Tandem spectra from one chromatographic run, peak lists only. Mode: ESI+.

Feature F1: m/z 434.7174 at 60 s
strong (>30%): 427.2614 427.2285 313.1557 282.1406 278.1377 275.0552 268.1354 244.1264 214.1316 197.0994 188.1143 171.0757 169.0968 153.0539 152.0585 141.1034 138.0539 136.0749 129.1114 112.0519 86.0595 84.0429

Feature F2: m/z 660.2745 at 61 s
strong (>30%): 246.1334
medium (5-30%): 596.2494 515.2089 510.2169 378.1765 375.1739 288.1448 264.1434 247.1334 229.0721 228.1262 218.1396 211.0583 210.1129 200.1246 115.0364 97.0278
weak (<5%): 398.0136 382.0941 379.1797 211.1241 155.0839

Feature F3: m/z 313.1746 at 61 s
strong (>30%): 255.1409 249.1438 227.0890 223.1497 222.1163 209.1308 195.0845 178.0648 176.1134 175.1162 166.0620 155.0831 152.0591 136.0741 129.1014 129.0661 127.0817 119.0482 116.0691 88.0371 86.0944 84.0796

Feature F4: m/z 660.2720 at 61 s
strong (>30%): 246.1337
medium (5-30%): 510.2122 379.1938 378.1775 264.1463 247.1376 228.1260 218.1412 200.1288 152.0575 144.0760 133.0501 97.0283
weak (<5%): 376.1879 364.0151 274.0855 269.1218 219.1469 211.0594 196.0751 187.1052 152.9860

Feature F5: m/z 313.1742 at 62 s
strong (>30%): 255.1434 249.1398 155.0802 84.0804 84.0434
medium (5-30%): 289.1594 287.1680 232.1283 223.1258 217.0392 181.0946 158.0910 152.0806 141.0998 140.0862 130.0459 129.1036 128.0906 127.0860 126.0526 112.0508 86.0978

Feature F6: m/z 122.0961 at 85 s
strong (>30%): 105.0692 103.0533 79.0546 77.0386
medium (5-30%): 106.0713 105.0443 104.0583 96.9928 95.0475 91.0540 78.9849

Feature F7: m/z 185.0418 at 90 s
strong (>30%): 97.9689
medium (5-30%): 182.9865 163.0337 144.9938 136.9931 131.9714 126.1427 126.0721 122.9475 119.0599 118.9436 116.9762 115.0271 114.9586 113.9637 110.0701 96.0457 84.9588 84.0821 83.9541 80.9926 77.0425

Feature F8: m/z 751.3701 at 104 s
strong (>30%): 751.3708
medium (5-30%): 705.9726 693.1624 684.2059 673.6622 622.0216 555.2272 538.0027 508.2037 500.0515 456.1652 451.1991 398.9806 372.2281 361.0685 342.1155 301.1945 283.1077 281.0821 275.1352 226.1209 226.0789

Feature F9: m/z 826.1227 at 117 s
strong (>30%): 622.0305
medium (5-30%): 623.0284 280.1130 205.0960 188.0708
weak (<5%): 624.0392 539.9948 396.9290 189.0751

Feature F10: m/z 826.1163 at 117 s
strong (>30%): 622.0291 188.0703
medium (5-30%): 623.0361 205.0974
weak (<5%): 189.0712

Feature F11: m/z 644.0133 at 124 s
strong (>30%): 644.0112
medium (5-30%): 639.9879 603.0240 602.0355 514.2295 504.2652 493.7737 487.4062 481.4579 471.9949 438.4542 426.6534 414.9757 404.2185 390.1024 363.1510 309.1154 138.0544 130.0653 129.1034 97.0294 86.0622

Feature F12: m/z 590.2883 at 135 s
strong (>30%): 590.2900 568.3058 518.7633 518.2628 517.7689 511.2853 414.2292 410.1703 284.1212 244.1298 242.1145 227.1038 226.1182 199.1055 187.1070 171.0751 155.0826 129.1005 115.0868 86.0589
medium (5-30%): 569.3146 509.2484

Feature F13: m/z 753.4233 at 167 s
strong (>30%): 588.2927 344.1817 215.1392
medium (5-30%): 653.3725 640.6414 638.3616 635.3537 625.3727 522.2783 496.1691 491.2502 465.2319 415.2451 316.1853 315.0913 310.2088 298.1800 247.1269 245.1323 244.1271 226.1196 120.0826

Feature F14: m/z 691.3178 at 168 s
strong (>30%): 658.3212 657.3202 625.3218 550.9803 528.2715 497.2735 496.7287 496.2702 465.2156 447.7353 447.2393 397.2039 357.1750 285.1240 247.1458 228.1315 219.1517 185.0312 169.0956 133.0569 120.0791 86.0963

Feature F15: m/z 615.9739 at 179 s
strong (>30%): 610.3369 598.2641 579.7672 576.3071 533.1189 525.0151 499.9482 479.7224 467.2483 450.2239 435.5237 425.1710 420.3644 380.2239 318.0669 304.2008 253.1532 213.1612 201.0920 188.0740 185.1600 120.0813

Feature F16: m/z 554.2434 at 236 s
strong (>30%): 554.2450
medium (5-30%): 537.2210 536.2421 518.2407
weak (<5%): 545.9145 519.2294 518.7994 506.4403 500.2083 498.9957 436.2560 404.1851 354.8953 353.2452 350.0815 339.1996 335.1777 292.1087 231.1355 223.0953 129.1009 86.0992

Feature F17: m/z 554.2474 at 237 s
strong (>30%): 554.2462
medium (5-30%): 538.2283 537.2357 536.2403 518.2296
weak (<5%): 552.2224 548.3382 544.8499 519.2244 500.2000 407.1805 396.0491 349.1772 291.1608 271.0870 227.0728 211.9082 157.9259 112.0839 110.0725 104.1042 101.0762

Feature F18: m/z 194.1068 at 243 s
strong (>30%): 135.0423 107.0484
medium (5-30%): 175.1117 170.9693 152.9579 150.1197 141.9691 136.0479 120.0817 119.0182 113.9447 109.0640 108.0508 105.0744 105.0463 102.9690 91.0527 88.0164 84.9589 79.0555
weak (<5%): 161.0399 85.9439

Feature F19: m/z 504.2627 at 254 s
strong (>30%): 504.2604
medium (5-30%): 487.2640 486.2581 468.2425 467.5564 460.2762 413.7482 370.7964 343.0770 334.9080 253.1637 250.9794 187.0887 90.9770
weak (<5%): 485.9457 443.0074 414.8368 411.0107 399.2408 386.9670 372.2375 321.0516

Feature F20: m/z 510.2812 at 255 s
strong (>30%): 510.2874
medium (5-30%): 504.2566 475.2537 474.2563 456.2533 436.8849 399.1871 388.8125 385.9227 350.6573 330.9104 306.8892 305.0131 301.9868 297.0651 292.1890 284.1584 220.0157 215.9094 185.1327 163.0279 136.0794

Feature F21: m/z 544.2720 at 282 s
strong (>30%): 544.2642
medium (5-30%): 524.1436 506.2279 450.8345 450.7987 449.0224 443.7561 443.1888 429.1350 428.9800 421.8466 385.1284 334.9885 332.8173 330.8633 318.0614 302.9014 240.9032 217.0155 200.0075 166.0834 117.0686

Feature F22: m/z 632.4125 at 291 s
strong (>30%): 356.2664 355.2631
medium (5-30%): 483.2634 466.2560 465.2523 447.2415 431.2763 374.2778 373.2753
weak (<5%): 419.2630 357.2721 337.2543

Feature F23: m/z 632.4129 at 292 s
strong (>30%): 356.2667 355.2630
medium (5-30%): 466.2537 465.2525 448.2476 447.2431 431.2787 373.2739 337.2522
weak (<5%): 374.2798 245.1528

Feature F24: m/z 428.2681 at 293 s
strong (>30%): 355.2632
medium (5-30%): 357.2725 356.2661
weak (<5%): 411.2231 373.2755 245.1509 213.1624

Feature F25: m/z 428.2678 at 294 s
strong (>30%): 355.2629
medium (5-30%): 411.2238 373.2737 356.2657 245.1539 213.1634
weak (<5%): 357.2693

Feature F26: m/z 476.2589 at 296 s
strong (>30%): 355.2631
medium (5-30%): 466.2548 465.2542 456.2471 450.2987 448.2481 447.2411 438.2450 432.2839 431.2776 356.2730 319.2419 245.1545
weak (<5%): 429.2310

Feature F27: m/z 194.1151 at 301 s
strong (>30%): 135.0444 107.0494
medium (5-30%): 194.1161 187.1249 170.9467 163.1115 156.9636 126.0679 125.9680 125.0476 116.9965 116.0110 112.1087 95.0336 79.0525
weak (<5%): 152.9989 136.0453

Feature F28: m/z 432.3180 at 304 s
strong (>30%): 413.2728 401.0899 359.8795 323.7989 245.1897 244.1845 231.9443 229.1937 229.1585 223.1204 217.9306 195.0067 189.1620 177.1244 163.1492 160.9243 159.1190 142.0073 119.0898 105.0738 93.0696 84.9607

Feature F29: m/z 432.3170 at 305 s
strong (>30%): 414.2970 408.9420 369.8922 360.8566 355.2599 321.2561 318.9183 285.2322 257.1929 243.2107 229.1573 211.1488 204.9202 201.1691 199.1495 185.1364 139.0405 135.1136 129.0681 119.0852 107.0850 76.0389

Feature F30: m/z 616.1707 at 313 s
strong (>30%): 616.1738 540.0004 329.9564
medium (5-30%): 613.3533 568.2114 545.5191 529.1862 492.8711 481.0161 477.9934 428.8474 415.9718 388.9738 375.9577 331.9551 312.9341 311.9435 291.8935 262.9370 256.9300 186.0173 125.9933

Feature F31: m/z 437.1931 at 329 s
strong (>30%): 437.1940
medium (5-30%): 303.1159
weak (<5%): 435.2886 435.2079 406.1405 383.1120 342.8900 321.9305 308.9088 305.1247 304.1267 212.9606 210.8964 151.0041 149.0130 119.0278 116.9837 107.9649 86.0961 83.0205 82.9444 81.0698

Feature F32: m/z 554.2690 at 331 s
strong (>30%): 140.0676
medium (5-30%): 496.9995 488.7712 453.2556 437.1692 436.0017 418.0515 380.8265 367.9795 300.1470 296.9924 288.9186 245.1814 244.9286 220.9339 207.0303 206.9324 188.1425 164.9325 105.9261 100.9489 90.9759

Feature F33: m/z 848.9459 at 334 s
strong (>30%): 438.1968 437.1946
medium (5-30%): 797.9504 734.4423 716.9334 641.3320 562.2788 492.7922 464.2846 437.1321 423.7346 382.8432 364.2194 270.1270 262.9165 256.1311 217.1348 198.0850 184.0722 168.0619 153.0146 84.0455

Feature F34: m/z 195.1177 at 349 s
strong (>30%): 135.0437 107.0495
medium (5-30%): 195.1172 184.0223 176.0709 154.9466 146.9454 136.0485 121.0495 118.9403 117.0587 108.0520 90.9594 81.0482 79.0557

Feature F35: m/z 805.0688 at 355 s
strong (>30%): 415.2818
medium (5-30%): 433.2927 416.2856

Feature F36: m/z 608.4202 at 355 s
strong (>30%): 358.2820 357.2780
medium (5-30%): 467.2700 450.2577 449.2597 432.2489 431.2488 412.2718 359.2837
weak (<5%): 339.2688

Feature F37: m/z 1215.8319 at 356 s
strong (>30%): 824.5441 823.5391
medium (5-30%): 829.5540 825.5435 437.2638 431.2562

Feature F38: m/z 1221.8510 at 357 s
strong (>30%): 830.5598 829.5566 437.2644
medium (5-30%): 831.5600 827.5370 826.5533 825.5474 824.5436 823.5356 438.2655

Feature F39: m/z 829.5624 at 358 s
strong (>30%): 437.2657
medium (5-30%): 829.5570 825.5504 439.2638 438.2647 438.1930 437.1920 415.2839 184.0747

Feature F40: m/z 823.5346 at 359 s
strong (>30%): 823.5359 627.3926 431.2537
medium (5-30%): 773.5419 757.5380 628.4000 628.3451 627.8948 619.3820 494.2771 468.2793 467.2665 449.2534 437.2590 437.1887 432.2675 417.2846 416.2972 358.2839
weak (<5%): 808.5784 628.9044 627.8449

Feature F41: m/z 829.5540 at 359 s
strong (>30%): 437.2632
medium (5-30%): 829.5643 438.2672 438.1953 437.1921 415.2793 357.2761
weak (<5%): 455.2784 184.0755

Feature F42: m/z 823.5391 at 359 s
strong (>30%): 823.5328 449.2554 437.2670 431.2498
medium (5-30%): 757.5168 657.2941 627.9057 627.3824 609.8969 609.3969 548.2509 491.2962 479.2598 468.2690 467.2699 450.2604 437.1924 433.2447 432.2627 431.4408 213.1609 136.0737

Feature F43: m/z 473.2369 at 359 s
strong (>30%): 449.2502 437.2606 431.2487 416.2848 415.2827 80.9468
medium (5-30%): 471.2318 467.2650 453.3876 452.2343 440.2535 438.2612 433.2855 416.2506 414.2367 413.2777 396.2617 395.2251 368.9204 249.1066 211.1478 134.0167

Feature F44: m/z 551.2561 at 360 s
strong (>30%): 437.2639
medium (5-30%): 512.2220 506.2533 505.2530 468.6894 440.7698 438.2709 411.1831 403.1921 231.0561 215.1772 208.1331 155.0827 140.0631
weak (<5%): 549.1393 463.0830 449.2429 415.2948 414.2332 357.2829 248.1674 222.1566

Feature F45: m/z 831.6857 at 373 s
strong (>30%): 184.0736
medium (5-30%): 689.6412 672.6254 652.6197 624.8708 568.8987 495.8058 466.7880 427.3097 422.9427 420.8953 404.9168 352.9159 346.0292 294.8726 252.2662 200.9557 185.0758 161.0182 90.9764
weak (<5%): 425.0791 267.0239

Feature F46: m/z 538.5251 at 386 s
strong (>30%): 264.2684 200.9517
medium (5-30%): 355.1454 298.2092 283.2961 282.2792 282.2053 265.2756 256.2619 253.2788 252.2700 211.0229 184.8886 128.9506 82.0672
weak (<5%): 356.8225 351.2689 184.1081

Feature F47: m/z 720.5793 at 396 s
strong (>30%): 184.0714
medium (5-30%): 650.5974 587.1935 579.5305 556.8847 521.5035 401.1711 378.9294 378.8195 311.9298 264.9251 252.8801 251.1578 242.9414 227.8807 185.0769 174.9529 158.9636 128.9569 123.0415 122.1009 98.9822

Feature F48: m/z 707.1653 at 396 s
strong (>30%): 184.0732
medium (5-30%): 707.1710 424.7703 414.7812 369.1658 344.8509 342.9248 310.9315 273.1824 226.9510 200.9520 187.1121 185.0721 127.1426 124.9960 86.0960
weak (<5%): 703.9357 590.1344 504.8670 430.3725 368.8821

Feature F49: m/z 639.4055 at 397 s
strong (>30%): 639.4100
medium (5-30%): 637.3748 622.2836 553.2963 551.5237 401.1956 340.2845 304.8457 289.2148 264.2670 252.8685 238.1126 237.1067 233.9704 230.9631 200.9497 187.0316 158.9541 128.9510
weak (<5%): 637.1377 282.2667 252.2657

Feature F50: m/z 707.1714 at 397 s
strong (>30%): 184.0732
medium (5-30%): 705.4619 704.5876 577.0231 438.1868 429.2902 394.9113 340.2954 337.3158 216.9215 200.9503 186.0793 185.0777 159.0561 158.9639 117.0885 111.1187
weak (<5%): 505.2674 485.3255 388.2901 226.9525 200.9756

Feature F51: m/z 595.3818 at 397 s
strong (>30%): 595.3846 252.8713
medium (5-30%): 591.8895 580.3435 543.2745 461.3821 443.3443 347.1428 346.7903 345.2443 323.8852 310.2986 264.2737 218.0474 216.9384 200.9572 184.8876 183.1186 158.9670 129.0532 126.0289 90.9651

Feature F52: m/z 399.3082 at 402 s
strong (>30%): 399.3093
medium (5-30%): 397.3078 357.1460 298.1823 287.0931 285.9851 272.9724 264.2676 219.0947 184.8807 184.0733 164.9285 144.0181 128.9524 119.0469 111.0816 106.0837 86.0971

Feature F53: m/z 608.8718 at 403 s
strong (>30%): 200.9538
medium (5-30%): 606.4304 605.4251 599.5405 495.2566 474.7395 419.2144 384.7814 342.2218 336.9278 311.0484 275.1000 242.9353 239.9685 226.9476 226.8739 218.9560 169.0847 158.9642 143.1014 98.9849 90.9740

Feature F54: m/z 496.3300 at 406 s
strong (>30%): 496.3269 226.9504 158.9631 90.9765
medium (5-30%): 488.4497 479.2518 478.4308 475.2884 453.2677 406.3304 355.2743 331.2635 312.8250 296.2523 209.1186 184.8896 180.1070 148.9548 147.1181 107.0876 103.0406 83.0617

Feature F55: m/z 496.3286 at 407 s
strong (>30%): 496.3288 226.9501 158.9614 90.9760
medium (5-30%): 494.4103 493.2673 464.2488 452.7886 452.2372 433.2163 404.7484 326.8777 311.8231 294.8663 289.2592 226.8672 184.8925 182.9010 127.1112 104.0984 99.0815 83.0580

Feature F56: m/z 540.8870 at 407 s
strong (>30%): 264.2676
medium (5-30%): 311.2957 282.2780 265.2762 256.2657 252.2673 200.9528
weak (<5%): 90.9727

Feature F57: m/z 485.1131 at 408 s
strong (>30%): 485.1155 482.3259 455.2806 439.2821 437.2663 302.0680 285.0554 204.0967 141.0513 102.0907
medium (5-30%): 483.4673 444.2663 437.8453 399.1991 307.1799 287.9950 226.9503 176.0678 175.0143 139.0744 85.0653

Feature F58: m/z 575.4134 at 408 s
strong (>30%): 575.4161
medium (5-30%): 573.3914 541.3368 513.3098 471.2704 437.2691 437.1801 401.3065 399.2146 376.3537 346.7962 328.8362 298.9741 264.2649 254.8996 226.9521 226.1779 204.0587 200.9530 132.9886 123.0761 105.0652

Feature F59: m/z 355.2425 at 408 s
strong (>30%): 355.2447 134.0682 93.0724 90.9771 77.0050
medium (5-30%): 285.0951 225.1742 203.1358 197.9262 197.0666 195.1357 163.1088 161.0988 159.1212 155.0883 151.0802 145.0984 136.0862 133.0641 101.0399 99.0408 99.0171

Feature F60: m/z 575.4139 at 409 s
strong (>30%): 575.4147
medium (5-30%): 573.5010 572.0455 541.8624 513.2062 505.3176 471.3193 457.3382 437.1807 436.9809 405.2820 382.2102 346.7938 311.1141 302.8616 242.9402 200.9479 181.0921 158.9626 101.0567
weak (<5%): 373.1572 352.9222

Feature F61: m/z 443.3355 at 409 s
strong (>30%): 443.3360
medium (5-30%): 441.2956 440.3224 415.2848 399.1265 357.2007 295.1541 285.8590 262.8750 238.9551 222.0681 198.1824 184.8899 110.1030
weak (<5%): 433.2022 385.2335 378.2779 341.0188 305.1311

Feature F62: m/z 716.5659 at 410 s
strong (>30%): 265.2688 264.2693 184.0749
medium (5-30%): 698.5729 662.8411 577.5093 537.5031 536.5106 519.5057 518.4926 462.8936 446.9005 378.9176 313.2391 310.9246 282.2792 272.2571 252.2664 243.2269 226.9489 200.9523 184.0244

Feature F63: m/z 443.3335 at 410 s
strong (>30%): 443.3345
medium (5-30%): 261.1324 200.9511 184.8885 128.9493 90.9783
weak (<5%): 387.1691 275.1594 228.8833 146.0859

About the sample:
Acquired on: maXis
Strain: Gardnerella vaginalis JCP7672
Time: 72 h anaerobic incubation
Run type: medium control
Medium: fecal culture medium with bile salts
Method: polar C18 reverse phase, positive ESI, maXis Q-ToF
Extract: methanol
Dataset: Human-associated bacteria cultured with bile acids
